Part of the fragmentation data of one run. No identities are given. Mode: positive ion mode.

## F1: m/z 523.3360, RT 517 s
# small peaks (0-10%)
89.0640 133.0914 520.3241 520.8286
# mid-size peaks (10-40%)
284.2766
# big peaks (40-100%)
283.2729 523.3345

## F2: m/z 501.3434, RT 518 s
# small peaks (0-10%)
89.0632 133.0906 498.3147 498.8151
# mid-size peaks (10-40%)
284.2767
# big peaks (40-100%)
283.2726

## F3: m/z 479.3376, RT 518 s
# small peaks (0-10%)
87.0477 89.0635 133.0905 155.0752 285.2810
# mid-size peaks (10-40%)
284.2766
# big peaks (40-100%)
283.2731

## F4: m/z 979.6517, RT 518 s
# small peaks (0-10%)
133.0917 283.2729 284.2765 285.2796 975.6974 976.7001
# big peaks (40-100%)
979.6517

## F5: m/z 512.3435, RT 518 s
# small peaks (0-10%)
89.0638 133.0915 285.2807 311.3046 377.2258
# mid-size peaks (10-40%)
284.2766
# big peaks (40-100%)
283.2730

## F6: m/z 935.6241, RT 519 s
# small peaks (0-10%)
283.2727 284.2766 285.2788
# big peaks (40-100%)
935.6238

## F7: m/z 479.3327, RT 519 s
# small peaks (0-10%)
89.0637 133.0903 285.2784 476.2987 476.7986
# mid-size peaks (10-40%)
284.2765
# big peaks (40-100%)
283.2726

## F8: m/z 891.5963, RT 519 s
# small peaks (0-10%)
283.2734 284.2764 311.3050
# big peaks (40-100%)
891.5966

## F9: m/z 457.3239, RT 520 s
# small peaks (0-10%)
87.0469 89.0640 95.0898 99.0474 111.0492 133.0916 285.2799 454.2872 454.7870 455.3535
# mid-size peaks (10-40%)
284.2764
# big peaks (40-100%)
283.2729

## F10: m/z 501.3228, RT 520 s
# small peaks (0-10%)
89.0640 133.0905
# mid-size peaks (10-40%)
284.2765 501.3216
# big peaks (40-100%)
283.2729

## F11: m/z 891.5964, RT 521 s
# small peaks (0-10%)
283.2730 284.2767
# big peaks (40-100%)
891.5963

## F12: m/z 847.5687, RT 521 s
# small peaks (0-10%)
283.2729 284.2767 285.2787 311.3047
# big peaks (40-100%)
847.5684

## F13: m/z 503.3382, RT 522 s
# small peaks (0-10%)
89.0617 133.0897 196.0915 283.2290 285.2825 500.3293 500.8288 501.3209 501.8245
# mid-size peaks (10-40%)
284.2769
# big peaks (40-100%)
283.2733 503.3356

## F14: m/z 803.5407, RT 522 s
# small peaks (0-10%)
283.2728 284.2763 311.3054
# big peaks (40-100%)
803.5405

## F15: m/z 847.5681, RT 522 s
# small peaks (0-10%)
133.0912 177.1176 283.2725 284.2764 285.2785 311.3051
# big peaks (40-100%)
847.5681

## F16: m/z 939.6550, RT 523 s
# small peaks (0-10%)
133.0910 283.2731 284.2769 285.2791 935.6240 935.7015 936.6280 936.7061 937.6339
# big peaks (40-100%)
939.6550

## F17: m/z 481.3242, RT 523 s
# small peaks (0-10%)
89.0636 95.0901 109.1070 174.0787 283.2120 285.2813 311.3000 478.3148 478.8163 479.3116 479.8150
# mid-size peaks (10-40%)
284.2762
# big peaks (40-100%)
283.2731 481.3225

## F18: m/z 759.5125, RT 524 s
# small peaks (0-10%)
184.0800 283.2728 284.2766 311.3046 312.3085
# big peaks (40-100%)
759.5120

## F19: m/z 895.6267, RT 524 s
# small peaks (0-10%)
133.0904 283.2729 284.2767 285.2789 891.5957 891.6722 892.5994 893.6000
# big peaks (40-100%)
895.6270

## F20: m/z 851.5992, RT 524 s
# small peaks (0-10%)
133.0905 283.2728 284.2764 285.2784 847.5670 848.5723 849.5746
# big peaks (40-100%)
851.5993

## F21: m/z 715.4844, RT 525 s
# small peaks (0-10%)
184.0800 283.2734 284.2777 311.3051 312.3089
# big peaks (40-100%)
715.4843

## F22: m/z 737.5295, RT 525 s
# small peaks (0-10%)
133.0894 155.0769 312.3076
# mid-size peaks (10-40%)
284.2764 311.3049
# big peaks (40-100%)
283.2728

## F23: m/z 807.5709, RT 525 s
# small peaks (0-10%)
283.2727 284.2764 285.2792 311.3053 804.5410 805.5463
# big peaks (40-100%)
807.5710

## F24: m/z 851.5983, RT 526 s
# small peaks (0-10%)
283.2727 284.2764 285.2787 847.5684 848.5723
# big peaks (40-100%)
851.5988

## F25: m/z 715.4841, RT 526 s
# small peaks (0-10%)
89.0624 133.0910 184.0796 283.2726 284.2776 285.2798 312.3096 313.3088
# mid-size peaks (10-40%)
311.3049
# big peaks (40-100%)
715.4841

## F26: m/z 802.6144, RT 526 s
# small peaks (0-10%)
89.0638 133.0907 177.1183 285.2803 785.5878 802.6146
# mid-size peaks (10-40%)
284.2763
# big peaks (40-100%)
283.2727

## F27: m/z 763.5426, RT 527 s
# small peaks (0-10%)
283.2723 284.2763 285.2794 311.3045
# big peaks (40-100%)
763.5427

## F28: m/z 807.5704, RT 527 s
# small peaks (0-10%)
184.0792 283.2727 284.2762 285.2786 804.5460
# big peaks (40-100%)
807.5702

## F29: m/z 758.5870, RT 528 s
# small peaks (0-10%)
89.0636 133.0901 177.1182 285.2783 741.5598 758.5869
# mid-size peaks (10-40%)
284.2759
# big peaks (40-100%)
283.2725

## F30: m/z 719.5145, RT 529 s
# small peaks (0-10%)
283.2725 284.2760 285.2792 311.3042
# big peaks (40-100%)
719.5149

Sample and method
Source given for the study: food metagenome
Instrument: maXis
Preparation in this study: Ethanol extraction of food samples; C18 reversed-phase UHPLC, Bruker maXis Impact QTOF, positive-mode data-dependent LC-MS/MS.
Food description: coconut vanilla panna cotta
Method: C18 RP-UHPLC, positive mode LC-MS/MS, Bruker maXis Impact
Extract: ethanol
Project: GFOP - Food - Plate22 grain complex
